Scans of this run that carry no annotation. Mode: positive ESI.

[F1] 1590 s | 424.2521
100.1188	42
123.1555	51
195.0321	45
230.2379	150
294.1217	68
301.0879	55
307.3078	44
308.2426	49
309.0859	45
320.3707	44
325.1629	106
336.3566	54
353.3204	48
361.1762	143
362.0956	55
364.2547	173
365.2567	43
366.1776	90
367.2840	145
368.3348	173
378.7213	97
379.3807	436
380.4577	49
388.1519	180
389.3673	63
405.4810	93
406.3304	1000
407.3884	605

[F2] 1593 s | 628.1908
206.9562	105
222.9952	392
241.0568	55
341.3085	602
342.3124	191
355.1727	278
371.1130	1000
445.0945	448
583.5188	64
593.1154	335
609.7195	67
610.4714	100
611.2661	144

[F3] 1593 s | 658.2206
207.0122	96
223.0772	230
224.0218	91
225.0432	159
299.1602	42
355.1426	235
356.1459	123
357.1238	382
371.1077	559
372.1309	365
373.1187	1000
431.1494	42
445.1731	149
446.1869	138
447.1262	470
595.1461	362

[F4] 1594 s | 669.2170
194.9951	124
311.3268	120
369.2225	99
400.1785	93
417.4851	88
430.3472	91
475.3682	154
484.4202	892
487.5468	134
505.1476	132
545.5641	191
555.3939	100
564.4109	108
571.5969	1000
581.2703	201
595.4879	123
605.5663	261
606.6399	117
607.6614	109
608.3600	168
609.4273	114
610.4645	120
611.4830	326
613.4164	514
623.3693	274
650.8673	408
651.5588	790
652.5634	93

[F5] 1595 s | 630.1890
207.0733	57
222.9718	303
224.0757	91
225.0882	111
283.1163	48
341.3424	92
342.3546	169
343.3770	78
345.2610	101
355.0800	85
356.9517	212
371.1297	565
372.0591	256
373.0547	1000
389.2184	43
391.2359	68
445.1798	96
446.1032	52
447.1862	566
490.4690	47
545.1728	60
556.5073	75
567.4357	54
585.4298	53
595.1323	630
611.5707	138
612.3809	214
613.1647	169

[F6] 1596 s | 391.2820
113.0906	400
148.9879	986
166.9908	204
233.0426	90
251.1189	56
261.1243	296
279.1449	1000
289.1814	55
373.3431	110

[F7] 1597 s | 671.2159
282.3394	170
311.2742	141
343.2173	170
368.1839	136
410.2741	180
449.2784	149
456.4652	136
477.3797	225
483.4262	147
490.4171	142
538.5871	142
551.6822	248
554.0904	131
557.3845	144
561.3564	271
573.5521	1000
581.4676	149
593.5282	286
615.2944	189
619.9289	184
621.5992	162
627.4327	278
635.2583	324
636.4064	145
641.2646	177
652.6872	412
653.5667	916
654.3189	245

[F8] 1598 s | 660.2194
207.0135	40
209.0181	78
223.0616	188
224.1048	126
225.0224	229
225.9522	55
226.9983	48
283.1090	40
355.1191	66
356.1325	112
357.0939	367
358.1241	219
359.0568	229
371.0677	154
372.1408	243
373.1244	1000
374.1090	489
375.0963	671
433.1053	42
446.1653	49
447.1674	366
448.1357	192
449.1818	427
596.2925	114
597.1856	416
642.5690	76

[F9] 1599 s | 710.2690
207.1144	135
222.9485	122
311.3405	103
354.8931	146
371.1500	191
489.3918	97
503.2737	143
505.3552	106
506.3463	121
525.3817	399
537.1648	101
552.4882	107
589.4392	159
601.8376	116
607.7265	162
612.6395	257
623.4517	118
636.5999	128
647.5453	581
650.6831	281
651.5961	144
652.3939	91
664.9889	305
665.6470	409
675.6458	161
691.5159	100
692.5188	1000
693.6001	472

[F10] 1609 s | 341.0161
97.1131	311
99.1343	65
109.0751	321
111.1367	128
123.1410	137
125.1462	74
137.1198	145
151.1663	76
193.1606	65
201.2453	71
209.2266	81
211.1538	45
229.1470	56
243.1949	68
249.2409	115
267.2226	538
281.1923	339
282.1285	48
283.0600	65
285.2770	1000
295.2357	122
296.2753	95
299.2778	150
305.2910	99
322.3599	129
323.2240	606
325.0044	200
326.0752	100

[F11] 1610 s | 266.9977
109.1019	103
123.0212	154
151.1258	51
155.0949	84
169.0616	318
203.2482	51
207.2004	112
209.2151	70
209.9450	62
211.1473	358
221.1970	170
225.0751	90
231.2836	191
239.2579	135
249.2353	1000
250.1018	78

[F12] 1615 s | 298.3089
238.1071	41
239.2532	133
240.2322	73
252.2343	94
253.1655	408
256.2926	51
257.0507	51
262.3103	87
280.2314	1000
281.2632	423
282.2610	127

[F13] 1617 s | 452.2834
151.1131	68
258.2755	113
294.9067	60
389.1921	120
392.0782	68
407.2128	1000
407.9577	51
416.3989	89
434.2806	434
435.3893	307

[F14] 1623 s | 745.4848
203.1269	54
219.0894	1000
647.5211	69
672.4104	152
727.5875	246
728.4458	483

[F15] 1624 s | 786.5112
184.0582	267
579.6157	43
601.6074	1000
645.6342	53
727.6136	77
751.2814	49
768.6702	207
769.7012	41

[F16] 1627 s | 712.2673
184.0307	161
276.1840	144
310.1912	131
355.0937	129
364.2394	176
371.3554	243
510.5608	207
527.4550	382
571.4881	585
610.6316	132
613.6382	418
614.6946	597
625.4851	371
627.6110	142
631.5782	400
649.5637	775
653.6945	206
654.5863	165
659.4296	134
660.6310	139
667.5780	260
670.7826	180
678.9249	194
680.0436	133
694.4011	1000
695.6312	238
697.8135	296
700.6649	389

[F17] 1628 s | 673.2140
195.0372	80
354.1812	77
356.2538	84
382.2869	93
399.3145	161
400.3174	198
485.5462	84
543.3560	120
575.5616	172
578.1945	107
598.5366	81
599.4708	88
609.7263	86
610.5620	80
611.4311	78
613.4694	142
615.4989	250
620.5992	93
628.3790	178
629.5469	110
637.4922	174
638.3976	313
639.3981	119
641.4291	115
654.5475	159
655.6173	1000
656.6224	528
664.0013	101

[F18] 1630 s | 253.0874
123.1254	48
151.0294	62
165.1416	61
169.1097	64
179.1058	67
193.0089	146
194.9909	457
197.2149	115
207.1907	128
210.0265	61
210.9769	778
217.2061	174
225.1912	49
235.1649	1000

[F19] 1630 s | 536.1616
147.0650	55
149.0441	589
167.0545	118
221.0831	136
223.0622	108
225.0416	48
239.0934	57
281.0497	774
299.0602	1000
326.9640	58
341.0164	101
344.9746	230
359.0268	161
415.0347	464

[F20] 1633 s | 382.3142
98.8615	41
103.0749	1000
123.1154	60
138.9951	55
155.0321	43
287.9841	42
308.9044	51
312.1483	43
338.3402	230
339.3434	237

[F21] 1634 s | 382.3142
103.0422	1000
175.1869	581
323.2529	49
337.3427	322
338.3179	58
339.3777	99
346.6754	56
364.3844	315
365.3970	100

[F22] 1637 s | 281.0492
137.0853	44
169.1003	40
183.1783	79
193.1580	51
205.1031	47
207.1800	72
221.0500	321
223.0867	55
235.2674	132
239.0464	45
245.1982	228
262.2246	53
263.1797	1000
264.2685	84

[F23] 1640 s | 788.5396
183.9879	131
603.5737	1000
770.5924	232

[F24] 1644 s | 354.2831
103.0660	1000
175.0422	754
336.4028	127
337.2412	349

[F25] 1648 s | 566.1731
123.0410	88
141.0238	56
223.1646	199
281.0955	150
299.2016	114
371.1744	79
372.1703	150
411.4011	186
425.3854	55
436.3006	91
447.4355	50
461.3386	87
467.4106	68
468.4341	108
485.4086	61
490.3753	67
503.4395	302
504.4726	99
506.4752	137
507.4230	55
508.4058	265
517.9374	51
520.5204	139
521.3045	1000
530.4827	50
547.6374	174
548.4292	545
549.5148	199

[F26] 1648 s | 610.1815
149.0440	150
221.0829	257
239.0936	137
266.9976	55
281.0495	149
285.0082	271
299.0602	194
344.9743	49
355.0679	1000
400.9832	115
415.0344	106
418.9932	51

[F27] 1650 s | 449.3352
99.0595	41
141.0881	47
285.0930	49
289.2200	71
290.1563	59
291.2142	64
318.2685	48
361.3148	98
386.2912	77
389.2048	334
391.3181	108
393.1668	190
403.3772	105
404.1890	277
405.2173	87
413.2980	132
431.3139	1000
432.2808	135
433.1338	172

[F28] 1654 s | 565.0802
195.1559	58
251.1742	48
281.0627	74
364.2397	71
371.0420	1000
422.5073	53
429.3264	104
444.2874	67
445.4984	42
461.4576	54
466.2735	57
467.4383	63
477.2554	89
484.4449	43
491.3454	61
501.5064	49
504.6752	73
505.3634	95
507.3129	134
509.3297	61
519.4512	60
520.4497	72
529.3033	138
533.4723	54
546.4734	177
547.4366	664
548.4479	116

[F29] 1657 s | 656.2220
206.9384	86
222.9845	228
297.0825	49
355.0159	356
371.0826	1000
429.1280	48
445.0783	470
593.1316	274
611.4897	41
638.4479	69

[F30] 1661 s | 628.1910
203.2273	53
341.2807	1000
342.2895	246
343.2545	76
355.0220	61
371.1258	106
411.4532	42
443.3985	48
447.2423	40
529.4327	53
546.3205	51
547.4973	74
564.7479	40
565.5019	149
567.6099	74
569.4707	44
583.4733	76
592.9612	66
609.6152	99
610.3853	207
611.5340	150

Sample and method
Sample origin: Mus musculus
MS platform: LTQ Orbitrap Velos Pro
Preparation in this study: Lung homogenized in ammonium bicarbonate; MPLEx chloroform/methanol extraction, lipid (organic) phase analysed by LC-MS/MS on LTQ Orbitrap Velos Pro, positive mode.
This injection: time: 4 days; material: lung; method: lipidomics LC-MS/MS positive mode, LTQ Orbitrap Velos Pro
Study: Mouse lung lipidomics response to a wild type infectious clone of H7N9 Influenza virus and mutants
